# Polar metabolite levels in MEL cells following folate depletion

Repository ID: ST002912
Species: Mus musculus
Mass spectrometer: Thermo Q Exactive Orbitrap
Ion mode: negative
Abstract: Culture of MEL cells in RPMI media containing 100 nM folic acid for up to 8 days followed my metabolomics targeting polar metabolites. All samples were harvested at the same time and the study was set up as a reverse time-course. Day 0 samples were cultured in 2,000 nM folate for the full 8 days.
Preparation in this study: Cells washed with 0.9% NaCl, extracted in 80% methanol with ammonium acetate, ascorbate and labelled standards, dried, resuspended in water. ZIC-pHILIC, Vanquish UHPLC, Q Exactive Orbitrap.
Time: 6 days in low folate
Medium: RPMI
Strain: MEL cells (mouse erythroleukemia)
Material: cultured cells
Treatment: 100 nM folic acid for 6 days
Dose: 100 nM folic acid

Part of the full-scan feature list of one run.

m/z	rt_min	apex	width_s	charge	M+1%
165.041	11.91	1.2e6	35	1	6
614.152	11.91	1.0e6	16	1	20
244.953	11.91	9.1e5	14	-	-
633.131	11.91	6.8e5	14	1	23
133.015	11.99	1.3e6	9	-	-
588.078	11.99	7.6e5	14	1	22
128.036	11.99	7.0e5	9	-	-
88.988	12.02	5.6e6	12	1	2
265.021	12.02	1.1e6	14	1	10
288.950	12.02	9.8e5	12	-	-
210.973	12.06	1.1e6	12	-	-
204.999	12.06	6.3e5	23	1	8
84.009	12.06	6.2e5	23	-	-
96.960	12.06	5.0e5	9	-	-
496.990	12.10	8.2e5	14	1	10
89.025	12.10	7.2e5	23	-	-
482.963	12.14	3.4e7	14	1	10
94.981	12.14	5.6e6	19	-	-
402.996	12.14	3.7e6	16	1	10
251.962	12.14	3.4e6	14	2	18
504.931	12.14	3.2e6	13	1	25
90.972	12.14	8.8e5	14	-	-
78.959	12.14	8.4e5	21	-	-
520.909	12.14	8.0e5	14	1	12
323.030	12.14	7.9e5	16	1	13
493.947	12.14	7.6e5	12	2	30
338.990	12.18	1.1e7	16	1	7
168.991	12.18	1.2e6	16	-	-
442.019	12.18	1.1e6	16	1	9
272.993	12.18	8.6e5	14	1	6
194.928	12.22	4.2e6	12	-	-
415.957	12.22	9.0e5	16	1	10
173.010	12.26	7.0e6	16	1	7
96.960	12.26	4.8e6	12	-	-
294.994	12.26	3.9e6	26	1	6
288.988	12.26	1.4e6	12	1	7
290.968	12.26	1.0e6	16	1	6
293.998	12.26	9.6e5	23	-	-
191.020	12.30	8.2e7	26	1	7
111.009	12.30	3.5e6	26	1	6
